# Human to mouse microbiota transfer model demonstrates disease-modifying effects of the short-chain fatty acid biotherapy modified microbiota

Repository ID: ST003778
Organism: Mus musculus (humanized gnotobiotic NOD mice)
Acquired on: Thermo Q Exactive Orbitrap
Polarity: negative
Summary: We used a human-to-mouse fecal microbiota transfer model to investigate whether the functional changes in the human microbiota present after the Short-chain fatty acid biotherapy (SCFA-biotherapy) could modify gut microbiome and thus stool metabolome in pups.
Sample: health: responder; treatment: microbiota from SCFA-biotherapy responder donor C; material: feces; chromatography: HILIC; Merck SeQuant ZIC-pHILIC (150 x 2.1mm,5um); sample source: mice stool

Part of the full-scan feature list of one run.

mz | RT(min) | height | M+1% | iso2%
265.093 | 10.40 | 6.5e5 | - | -
334.114 | 10.40 | 5.0e5 | - | -
332.176 | 10.40 | 2.8e5 | - | -
156.030 | 10.40 | 2.5e5 | - | -
285.109 | 10.42 | 1.7e6 | - | -
317.123 | 10.42 | 8.6e5 | - | -
321.108 | 10.42 | 6.0e5 | - | -
338.109 | 10.42 | 3.4e5 | - | -
457.155 | 10.42 | 3.3e5 | - | -
534.241 | 10.42 | 2.9e5 | - | -
255.044 | 10.42 | 2.6e5 | - | -
320.077 | 10.43 | 1.8e6 | 26 | -
301.058 | 10.43 | 3.0e5 | - | -
269.114 | 10.43 | 3.0e5 | - | -
384.129 | 10.43 | 2.8e5 | - | -
227.003 | 10.45 | 2.6e6 | - | -
127.040 | 10.45 | 1.5e6 | - | -
173.045 | 10.45 | 1.0e6 | - | -
319.103 | 10.45 | 4.8e5 | - | -
147.045 | 10.45 | 3.2e5 | - | -
187.036 | 10.45 | 3.0e5 | - | -
246.989 | 10.45 | 2.9e5 | - | -
266.078 | 10.45 | 2.8e5 | - | -
383.145 | 10.45 | 2.8e5 | - | -
205.035 | 10.46 | 1.7e6 | - | -
232.114 | 10.46 | 6.1e5 | - | -
345.080 | 10.46 | 6.0e5 | - | -
225.124 | 10.46 | 3.7e5 | - | -
397.191 | 10.46 | 3.4e5 | - | -
141.056 | 10.46 | 3.4e5 | - | -
399.151 | 10.46 | 3.0e5 | - | -
133.050 | 10.48 | 2.0e6 | - | -
91.040 | 10.48 | 1.9e6 | - | -
383.069 | 10.48 | 1.5e6 | - | -
155.035 | 10.48 | 1.2e6 | - | -
191.013 | 10.48 | 1.2e6 | - | -
134.049 | 10.48 | 9.4e5 | - | -
465.235 | 10.48 | 7.7e5 | - | -
275.103 | 10.48 | 5.8e5 | - | -
186.041 | 10.48 | 5.6e5 | - | -
